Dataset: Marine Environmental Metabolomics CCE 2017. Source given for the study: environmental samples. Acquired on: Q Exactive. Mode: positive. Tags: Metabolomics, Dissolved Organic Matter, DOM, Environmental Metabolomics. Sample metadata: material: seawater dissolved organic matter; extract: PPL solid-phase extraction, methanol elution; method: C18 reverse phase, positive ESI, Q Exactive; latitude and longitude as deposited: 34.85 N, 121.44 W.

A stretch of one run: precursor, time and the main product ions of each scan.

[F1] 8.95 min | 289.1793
large (above 50% of base peak) | 149.0599, 271.1692, 289.1791
medium (15-50%) | 191.1069
small (below 15%) | 109.0648, 121.1012, 145.1014, 149.0961, 151.0756, 177.0912, 187.1117, 189.1274, 197.0804, 229.1585

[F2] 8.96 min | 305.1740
large (above 50% of base peak) | 305.1726
medium (15-50%) | 91.0544, 107.0855, 109.0649, 245.1536, 259.1695, 269.1541, 287.1641
small (below 15%) | 109.1013, 145.1012, 157.1013, 159.1169, 205.1224, 241.1586

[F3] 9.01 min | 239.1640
large (above 50% of base peak) | 221.1537, 239.1633
medium (15-50%) | 85.0649, 107.0857, 109.0648, 119.0857, 137.0961, 151.0755, 179.1068, 193.1226
small (below 15%) | 105.0700, 121.1012, 133.1015, 193.1585

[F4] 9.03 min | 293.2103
large (above 50% of base peak) | 85.0285, 135.1169, 167.1064, 175.1482
medium (15-50%) | 95.0855, 107.0858, 109.1012, 119.0858, 121.1015, 133.1014, 155.1066, 159.1171, 199.1487, 293.2077

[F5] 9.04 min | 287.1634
large (above 50% of base peak) | 161.0600, 245.1539, 287.1636
medium (15-50%) | 107.0856, 109.0649
small (below 15%) | 105.0702, 133.0648, 133.1014, 145.1014, 185.1327, 187.1120, 227.1435, 241.1586, 269.1541

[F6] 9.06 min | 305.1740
large (above 50% of base peak) | 287.1641, 305.1731
medium (15-50%) | 107.0857, 109.0649, 121.1013, 165.0547, 207.1016, 245.1539, 259.1699
small (below 15%) | 145.1012, 159.1171, 173.1332, 193.0864, 203.1061

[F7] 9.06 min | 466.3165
large (above 50% of base peak) | 109.1014, 121.1013, 135.1169, 147.1170, 159.1171, 161.1326, 184.0735, 187.1480, 430.2958, 448.3050, 466.3174
medium (15-50%) | 107.0857, 133.1012, 173.1326

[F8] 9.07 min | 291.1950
large (above 50% of base peak) | 273.1848
medium (15-50%) | 231.1744, 291.1948
small (below 15%) | 119.0856, 133.1013, 149.0964, 175.1119, 203.1433, 211.1485, 213.1640, 215.1437, 229.1590, 231.1396, 255.1743

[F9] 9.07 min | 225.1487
large (above 50% of base peak) | 99.0441, 99.0805, 126.1040, 127.1118, 225.1483
medium (15-50%) | 85.0649, 95.0857, 97.1012, 109.1012, 121.1014, 123.0805, 125.0963, 165.1276, 207.1380

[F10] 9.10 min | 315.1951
large (above 50% of base peak) | 297.1843, 315.1942
medium (15-50%) | 251.1792
small (below 15%) | 107.0855, 119.0855, 133.1010, 145.1013, 157.1012, 159.1170, 171.1170, 209.1328, 237.1637, 269.1893, 279.1730

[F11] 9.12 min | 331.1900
large (above 50% of base peak) | 331.1886
medium (15-50%) | 285.1845, 313.1795
small (below 15%) | 81.0700, 95.0857, 105.0699, 107.0854, 119.0854, 145.1013, 159.1175, 171.1168, 267.1722, 271.1690, 295.1696

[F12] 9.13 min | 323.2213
large (above 50% of base peak) | 121.1012, 133.1012, 147.1168, 213.1638, 231.1744
medium (15-50%) | 91.0542, 93.0699, 105.0699, 107.0855, 119.0855, 131.0855, 135.1167, 145.1012, 323.2213

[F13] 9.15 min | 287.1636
large (above 50% of base peak) | 149.0599, 287.1642
medium (15-50%) | 83.0493, 137.0963, 203.1068, 245.1539
small (below 15%) | 145.1014, 157.1014, 161.0598, 185.1321, 189.0913, 205.1215, 231.1015, 269.1532

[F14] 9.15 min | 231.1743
large (above 50% of base peak) | 213.1639, 231.1745
medium (15-50%) | 105.0699, 131.0856, 133.1012, 147.1169
small (below 15%) | 91.0543, 117.0699, 119.0856, 121.1012, 145.1012, 157.1013, 171.1169, 187.1483

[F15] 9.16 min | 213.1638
large (above 50% of base peak) | 213.1639
medium (15-50%) | 131.0856, 171.1169
small (below 15%) | 91.0542, 95.0856, 117.0699, 119.0856, 129.0699, 133.1014, 143.0857, 145.1013, 157.1013, 159.1170, 185.1325

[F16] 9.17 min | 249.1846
large (above 50% of base peak) | 249.1851
medium (15-50%) | 93.0700, 107.0856, 121.1013, 135.1169, 231.1741
small (below 15%) | 81.0699, 95.0855, 119.0858, 133.1013, 147.1171, 149.0963, 213.1638, 231.1383

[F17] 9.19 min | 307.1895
large (above 50% of base peak) | 155.1068
medium (15-50%) | 97.0649, 109.0649, 113.0962, 151.0756, 205.1225, 231.1383
small (below 15%) | 95.0856, 151.1119, 163.1120, 173.0963, 189.1275, 249.1485, 307.1889

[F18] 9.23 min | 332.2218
large (above 50% of base peak) | 244.2061, 286.2162
medium (15-50%) | 91.0543, 117.0701, 120.0809, 131.0856, 162.0911, 171.1169, 314.2118
small (below 15%) | 95.0855, 109.1013, 129.0699, 157.1014, 237.1640

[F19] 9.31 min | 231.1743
large (above 50% of base peak) | 213.1639, 231.1745
medium (15-50%) | 105.0700, 131.0856, 133.1012, 147.1169
small (below 15%) | 91.0543, 117.0700, 119.0856, 121.1012, 145.1013, 157.1014, 171.1168, 185.1326

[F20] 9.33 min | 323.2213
large (above 50% of base peak) | 133.1013, 147.1169, 213.1640, 231.1747, 323.2220
medium (15-50%) | 81.0701, 91.0543, 105.0700, 119.0855, 121.1012, 131.0856, 135.1170, 145.1013, 171.1171

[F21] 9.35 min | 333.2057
large (above 50% of base peak) | 333.2049
medium (15-50%) | 315.1944
small (below 15%) | 81.0700, 95.0857, 107.0856, 119.0857, 133.1010, 135.0806, 145.1013, 151.0756, 157.1011, 159.1167, 171.1170, 277.1433

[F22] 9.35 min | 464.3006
large (above 50% of base peak) | 106.0499, 107.0856, 109.1013, 121.1012, 135.1168, 151.1118, 159.1169, 185.1326, 428.2800, 446.2901
medium (15-50%) | 147.1169, 171.1170, 173.1326, 214.1440

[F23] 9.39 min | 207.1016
large (above 50% of base peak) | 189.0912
medium (15-50%) | 207.1017
small (below 15%) | 91.0544, 99.0077, 105.0700, 119.0856, 133.1012, 147.0806, 161.0962

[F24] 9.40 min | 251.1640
large (above 50% of base peak) | 109.1012, 233.1537
medium (15-50%) | 123.1168, 151.0754, 177.0912
small (below 15%) | 81.0701, 95.0856, 119.0856, 133.1013, 165.0911, 187.1483, 205.1590, 215.1433, 251.1641

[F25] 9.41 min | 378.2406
large (above 50% of base peak) | 94.0652, 262.2528
small (below 15%) | 79.0544, 80.0497, 81.0701, 91.0541, 93.0700, 95.0855, 105.0698, 108.0807, 119.0856, 133.1015, 247.1481, 283.1695

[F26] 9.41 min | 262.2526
large (above 50% of base peak) | 262.2529
medium (15-50%) | 81.0701, 95.0856, 105.0700, 107.0856
small (below 15%) | 93.0700, 109.1013, 119.0856, 121.1012, 124.1122, 135.1169, 138.1278, 149.1326, 245.2264

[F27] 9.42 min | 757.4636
large (above 50% of base peak) | 757.4656
medium (15-50%) | 697.4431
small (below 15%) | 163.1111, 267.7890, 279.0881, 285.2422, 496.4438, 553.3633, 679.4317, 721.4471, 739.4596

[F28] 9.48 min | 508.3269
large (above 50% of base peak) | 104.1070, 508.3274
medium (15-50%) | 132.1019
small (below 15%) | 86.0965, 178.1076

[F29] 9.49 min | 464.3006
large (above 50% of base peak) | 106.0499, 107.0856, 109.1012, 121.1012, 135.1168, 151.1118, 159.1170, 185.1326, 428.2798, 446.2902
medium (15-50%) | 147.1168, 171.1169, 173.1326, 346.2380

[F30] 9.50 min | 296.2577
large (above 50% of base peak) | 278.2477
medium (15-50%) | 81.0701, 82.0654, 95.0856, 121.1013
small (below 15%) | 79.0545, 80.0497, 86.0602, 93.0700, 107.0854, 109.1012, 119.0852, 123.1169, 135.1171

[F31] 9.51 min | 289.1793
large (above 50% of base peak) | 151.0755
medium (15-50%) | 175.0755, 231.1383, 289.1791
small (below 15%) | 109.0651, 109.1014, 119.0857, 137.0961, 159.1168, 171.1167, 205.1232, 229.1592, 243.1749, 271.1693

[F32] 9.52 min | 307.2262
large (above 50% of base peak) | 121.1012, 215.1796, 307.2263
medium (15-50%) | 79.0544, 81.0701, 93.0699, 95.0856, 107.0856, 109.1014, 135.1169, 145.1015, 149.1326, 233.1897, 289.1795

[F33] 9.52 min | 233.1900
large (above 50% of base peak) | 215.1797, 233.1900
medium (15-50%) | 79.0544, 81.0700, 93.0700, 107.0858, 121.1013, 131.0856, 135.1169, 145.1013, 147.1168, 149.1326, 159.1170, 173.1325

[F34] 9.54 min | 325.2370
large (above 50% of base peak) | 79.0544, 81.0701, 93.0700, 95.0856, 107.0855, 121.1011, 135.1168, 149.1324, 215.1797, 233.1904
medium (15-50%) | 109.1013, 131.0856, 133.1013, 159.1172

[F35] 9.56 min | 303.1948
large (above 50% of base peak) | 303.1949
medium (15-50%) | 95.0857, 123.0805, 151.0754, 285.1847
small (below 15%) | 93.0698, 95.0491, 107.0856, 109.1012, 119.0858, 133.1008, 161.0967, 179.1067, 207.1372

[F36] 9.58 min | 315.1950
large (above 50% of base peak) | 315.1938
medium (15-50%) | 159.0805, 297.1842
small (below 15%) | 81.0699, 107.0856, 119.0857, 121.1010, 131.0858, 133.1014, 135.0803, 177.0913, 185.1324, 213.1275, 269.1897

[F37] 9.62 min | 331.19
large (above 50% of base peak) | 331.1883
medium (15-50%) | 271.1692, 285.1849, 313.1789
small (below 15%) | 81.0701, 93.0698, 105.0700, 107.0854, 109.1009, 119.0856, 133.1012, 135.0803, 145.1016, 157.1012

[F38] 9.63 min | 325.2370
large (above 50% of base peak) | 81.0699, 93.0701, 95.0856, 107.0856, 121.1013, 131.0857, 135.1169, 149.1327, 215.1797, 233.1903
medium (15-50%) | 79.0544, 109.1012, 145.1011, 159.1167

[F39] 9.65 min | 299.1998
large (above 50% of base peak) | 299.2000
medium (15-50%) | 81.0701, 91.0543, 95.0856, 117.0699, 129.0699, 143.0856, 155.0856, 157.1014, 169.1013, 171.1170, 239.1795, 263.1794, 281.1897

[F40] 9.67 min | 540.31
large (above 50% of base peak) | 184.0735
medium (15-50%) | 86.0966, 146.9818, 481.2328, 540.3067
small (below 15%) | 81.0700, 95.0855, 104.1069, 125.0000, 335.2580, 477.1719

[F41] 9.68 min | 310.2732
large (above 50% of base peak) | 81.0701, 292.2632
medium (15-50%) | 86.0602, 95.0856, 109.1013
small (below 15%) | 93.0700, 107.0856, 121.1013, 123.1169, 131.0856, 135.1169, 145.1012, 179.1796, 274.2528

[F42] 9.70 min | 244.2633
large (above 50% of base peak) | 226.2532
medium (15-50%) | 244.2638
small (below 15%) | 83.0857, 97.1013, 111.1171

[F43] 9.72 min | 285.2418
large (above 50% of base peak) | 285.2421
medium (15-50%) | 85.1013, 95.0856
small (below 15%) | 81.0701, 83.0856, 89.0598, 97.1013, 103.0753, 109.1012, 111.1170, 123.1169, 137.1326, 211.2058, 229.2164

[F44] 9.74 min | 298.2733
large (above 50% of base peak) | 280.2633
medium (15-50%) | 86.0965
small (below 15%) | 79.0545, 81.0701, 91.0544, 93.0701, 95.0856, 104.1072, 105.0700, 184.0738, 240.0996, 250.2535, 256.0037, 294.1100

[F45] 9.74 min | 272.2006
large (above 50% of base peak) | 272.2009
medium (15-50%) | 174.1280, 214.1594
small (below 15%) | 158.0965, 172.1123, 197.1327, 198.1282, 199.1358, 200.1433, 215.1672, 257.1744

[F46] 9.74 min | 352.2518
large (above 50% of base peak) | 124.0065, 334.2413
medium (15-50%) | 95.0856, 352.2528
small (below 15%) | 81.0702, 83.0857, 97.1012, 105.9958, 109.1013, 123.1170, 137.1327, 252.2688

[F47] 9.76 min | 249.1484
large (above 50% of base peak) | 231.1383, 249.1488
medium (15-50%) | 121.1014, 179.0704, 189.1272
small (below 15%) | 81.0701, 93.0701, 95.0856, 113.0234, 149.0963, 175.0760, 193.0857, 203.1432, 213.1278

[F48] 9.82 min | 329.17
large (above 50% of base peak) | 117.0548
medium (15-50%) | 268.2637, 329.1730

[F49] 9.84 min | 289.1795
large (above 50% of base peak) | 289.1796
medium (15-50%) | 83.0858, 91.0542, 95.0858, 105.0700, 107.0856, 109.0650, 109.1013, 119.0855, 135.0807, 145.1013, 189.1275, 247.1694, 271.1693

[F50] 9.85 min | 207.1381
large (above 50% of base peak) | 85.0286, 123.1170
medium (15-50%) | 207.1383
small (below 15%) | 81.0702, 111.0442, 115.9641, 133.9748, 137.0598, 151.0757, 161.1328, 165.0913, 165.1275, 183.1015, 189.1276

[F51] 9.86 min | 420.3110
large (above 50% of base peak) | 85.0286, 420.3122
medium (15-50%) | 81.0700, 95.0855
small (below 15%) | 79.0544, 93.0698, 105.0701, 107.0855, 109.1014, 121.1014, 133.1018, 135.1171, 144.1024, 162.0193

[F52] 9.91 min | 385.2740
large (above 50% of base peak) | 79.0546, 81.0701, 91.0544, 93.0700, 95.0856, 105.0701, 119.0857, 131.0860, 385.2719
medium (15-50%) | 85.0286, 107.0857, 117.0701, 133.1016, 145.1012

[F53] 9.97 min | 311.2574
large (above 50% of base peak) | 311.2577
medium (15-50%) | 81.0701, 83.0857, 95.0856, 97.1013, 121.1013, 135.1170
small (below 15%) | 79.0545, 93.0700, 97.0649, 107.0856, 109.1013, 123.1169, 149.1327

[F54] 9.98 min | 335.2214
large (above 50% of base peak) | 81.0701, 93.0700, 95.0856, 107.0857, 135.0806, 145.1013, 149.1328, 335.2200
medium (15-50%) | 105.0701, 119.0857, 121.1014, 131.0857, 133.1015, 147.1170

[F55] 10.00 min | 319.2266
large (above 50% of base peak) | 301.2164, 319.2258
medium (15-50%) | 81.0702, 93.0699, 95.0859, 107.0853, 109.1014, 121.1014, 133.1010, 145.1017, 155.1067, 171.1174, 173.1326, 301.1787

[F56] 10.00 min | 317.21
large (above 50% of base peak) | 149.0964, 317.2099
medium (15-50%) | 107.0857, 119.0856, 137.0599, 157.1019, 177.0912, 195.1020, 243.1390, 299.2003
small (below 15%) | 81.0701, 95.0857, 121.1013, 133.1014

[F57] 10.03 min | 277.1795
large (above 50% of base peak) | 147.0441, 165.0547, 221.1174
medium (15-50%) | 203.1067
small (below 15%) | 107.0858, 259.1690, 277.1790

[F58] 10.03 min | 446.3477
large (above 50% of base peak) | 85.0286
medium (15-50%) | 81.0701, 93.0700, 95.0856, 236.1495
small (below 15%) | 79.0544, 91.0543, 105.0700, 107.0856, 109.1013, 119.0857, 121.1013, 133.1013, 144.1020

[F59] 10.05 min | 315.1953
large (above 50% of base peak) | 315.1945
medium (15-50%) | 119.0858, 297.1845
small (below 15%) | 81.0702, 93.0700, 95.0853, 105.0700, 107.0854, 131.0856, 133.1012, 135.0811, 143.0859, 157.1013, 185.1330

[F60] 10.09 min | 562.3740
large (above 50% of base peak) | 104.1070, 562.3752
medium (15-50%) | 132.1020
small (below 15%) | 86.0965, 178.1075

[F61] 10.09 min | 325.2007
large (above 50% of base peak) | 209.1174, 237.1123
medium (15-50%) | 269.1381
small (below 15%) | 111.0441, 115.0391, 153.0548, 181.0496, 181.1219, 191.1068, 219.1018, 251.1277, 293.1744, 325.2044

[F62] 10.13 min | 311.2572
large (above 50% of base peak) | 311.2575
medium (15-50%) | 81.0700, 83.0857, 93.0701, 95.0855, 97.1014, 109.1013, 121.1013, 135.1171
small (below 15%) | 79.0544, 107.0855, 123.1168, 149.1329, 237.2219

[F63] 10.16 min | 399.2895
large (above 50% of base peak) | 296.2945
medium (15-50%) | 85.0286
small (below 15%) | 86.0319, 95.0856

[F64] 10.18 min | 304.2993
large (above 50% of base peak) | 304.2996
medium (15-50%) | 91.0543, 212.2375

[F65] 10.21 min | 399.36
large (above 50% of base peak) | 85.0286, 296.2944
small (below 15%) | 81.0703, 83.0858, 85.1013, 86.0319, 95.0854, 109.1012, 145.1026, 340.2575, 381.3193

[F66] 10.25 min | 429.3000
large (above 50% of base peak) | 81.0701, 105.0700, 123.1169, 273.1847, 369.2794
medium (15-50%) | 95.0855, 107.0857, 109.1013, 119.0857, 121.1014, 149.0599, 149.1328, 163.0757, 227.1796

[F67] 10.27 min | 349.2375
large (above 50% of base peak) | 79.0544, 81.0701, 93.0701, 95.0857, 107.0856, 119.0856, 121.1011, 135.0807, 149.1329, 151.0755, 349.2371
medium (15-50%) | 131.0856, 171.1170, 201.1279

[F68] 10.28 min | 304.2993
large (above 50% of base peak) | 304.2996
medium (15-50%) | 91.0543, 212.2375
small (below 15%) | 80.0498

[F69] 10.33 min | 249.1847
large (above 50% of base peak) | 249.1849
medium (15-50%) | 193.1224
small (below 15%) | 81.0701, 93.0699, 95.0857, 105.0702, 107.0856, 109.1012, 119.0855, 137.0598, 147.1167, 175.1114, 189.1273, 231.1374

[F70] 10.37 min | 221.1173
large (above 50% of base peak) | 161.0963, 165.0548, 179.1068, 221.1174
medium (15-50%) | 175.1119, 203.1066
small (below 15%) | 81.0701, 105.0701, 133.1013, 137.0599, 193.1227

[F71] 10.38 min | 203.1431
large (above 50% of base peak) | 203.1432
medium (15-50%) | 185.1326
small (below 15%) | 119.0856, 133.1011, 143.0854, 145.1012, 155.0853, 156.0933, 157.1014, 159.1170, 161.0962, 161.1326, 170.1091

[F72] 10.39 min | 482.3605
large (above 50% of base peak) | 104.1071
medium (15-50%) | 482.3613
small (below 15%) | 86.0966, 124.9999, 184.0735

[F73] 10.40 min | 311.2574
large (above 50% of base peak) | 83.0857, 311.2576
medium (15-50%) | 97.1013
small (below 15%) | 81.0701, 85.1014, 93.0700, 95.0856, 97.0649, 107.0856, 109.1012, 111.1169, 121.1013, 135.1169, 149.1328

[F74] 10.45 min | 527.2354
large (above 50% of base peak) | 198.9745
medium (15-50%) | 527.2352
small (below 15%) | 95.0856, 107.0858, 124.9374, 131.0861, 142.9492, 202.7668, 216.9861, 272.1404, 435.1853, 494.5535

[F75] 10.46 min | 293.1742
large (above 50% of base peak) | 237.1122
medium (15-50%) | 181.0497, 209.1175, 293.1753
small (below 15%) | 83.0495, 85.0649, 107.0857, 111.0440, 149.0241, 153.0548, 163.0392, 191.1066, 195.1020, 219.1019

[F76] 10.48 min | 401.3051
large (above 50% of base peak) | 95.0857, 123.1169, 287.2002, 383.2950
medium (15-50%) | 81.0702, 107.0856, 109.1013, 121.1014, 133.1012, 145.1011, 147.1169, 159.1173, 227.1798, 257.1536

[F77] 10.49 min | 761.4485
large (above 50% of base peak) | 535.4338
medium (15-50%) | 325.2342
small (below 15%) | 184.0736, 285.2420, 551.2495

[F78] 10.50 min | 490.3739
large (above 50% of base peak) | 104.1070, 490.3741
medium (15-50%) | 132.1020
small (below 15%) | 86.0965

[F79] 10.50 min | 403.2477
large (above 50% of base peak) | 95.0857, 133.1013, 161.1327, 403.2450
medium (15-50%) | 91.0543, 93.0701, 105.0700, 107.0858, 137.0962, 151.0756, 169.0857, 195.1017, 339.1941, 385.2365

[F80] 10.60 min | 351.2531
large (above 50% of base peak) | 319.2268
medium (15-50%) | 149.0963, 181.1225, 351.2526
small (below 15%) | 93.0699, 95.0856, 107.0856, 121.1013, 147.1166, 149.0233, 151.1118, 153.1274, 163.1118, 165.0913

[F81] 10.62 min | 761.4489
large (above 50% of base peak) | 535.4335
medium (15-50%) | 761.4385
small (below 15%) | 184.0728, 285.2424, 325.2338, 551.2503

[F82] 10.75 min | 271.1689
large (above 50% of base peak) | 271.1692
medium (15-50%) | 149.0598
small (below 15%) | 81.0701, 85.0284, 95.0854, 109.1011, 133.1013, 145.1012, 147.1169, 159.1171, 187.1120, 187.1483, 215.1069, 229.1588

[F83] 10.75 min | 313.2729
large (above 50% of base peak) | 313.2731
medium (15-50%) | 85.1013, 95.0856
small (below 15%) | 81.0701, 83.0857, 89.0600, 97.1013, 103.0754, 109.1012, 111.1168, 123.1167, 137.1326, 239.2375, 257.2474

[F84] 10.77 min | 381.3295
large (above 50% of base peak) | 381.3303
medium (15-50%) | 145.0430
small (below 15%) | 93.0698, 95.0857, 105.0699, 109.1014, 113.0166, 129.0479, 131.0271, 133.1017, 299.2773, 347.2879, 363.3211, 365.2991

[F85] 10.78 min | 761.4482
large (above 50% of base peak) | 535.4334
medium (15-50%) | 761.4496
small (below 15%) | 184.0734, 285.2418, 325.2350, 551.2475

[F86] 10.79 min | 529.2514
large (above 50% of base peak) | 198.9744
medium (15-50%) | 529.2505
small (below 15%) | 124.9376, 216.9850, 314.2771, 437.2042

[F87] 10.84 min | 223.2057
large (above 50% of base peak) | 223.2059
medium (15-50%) | 109.1013
small (below 15%) | 81.0700, 85.1013, 95.0856, 97.0649, 107.0856, 111.0806, 113.0961, 121.1013, 125.0963, 129.1275, 167.1431, 205.1952

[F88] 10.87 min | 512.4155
large (above 50% of base peak) | 89.0598, 133.0860
medium (15-50%) | 85.1013, 177.1123, 495.3903
small (below 15%) | 87.0442, 97.1013, 111.1170, 117.0912, 239.1494, 257.2477, 301.2730, 327.2012, 447.3472

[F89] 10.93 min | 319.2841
large (above 50% of base peak) | 89.0598
medium (15-50%) | 85.1012, 133.0862, 151.0971
small (below 15%) | 81.0700, 95.0852, 97.1009, 113.0600, 114.0633, 159.1169, 165.1986, 209.1700, 272.8568, 301.2160

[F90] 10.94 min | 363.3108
large (above 50% of base peak) | 251.0467
medium (15-50%) | 89.0599
small (below 15%) | 95.0854, 103.9526, 133.0856, 221.2650, 244.2016, 281.1578, 348.0562

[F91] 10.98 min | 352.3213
large (above 50% of base peak) | 81.0701, 95.0856, 109.1013, 335.2945
medium (15-50%) | 83.0857, 97.1014, 123.1170, 137.1326, 352.3226
small (below 15%) | 93.0700, 121.1009, 135.1166, 141.1274, 317.2848
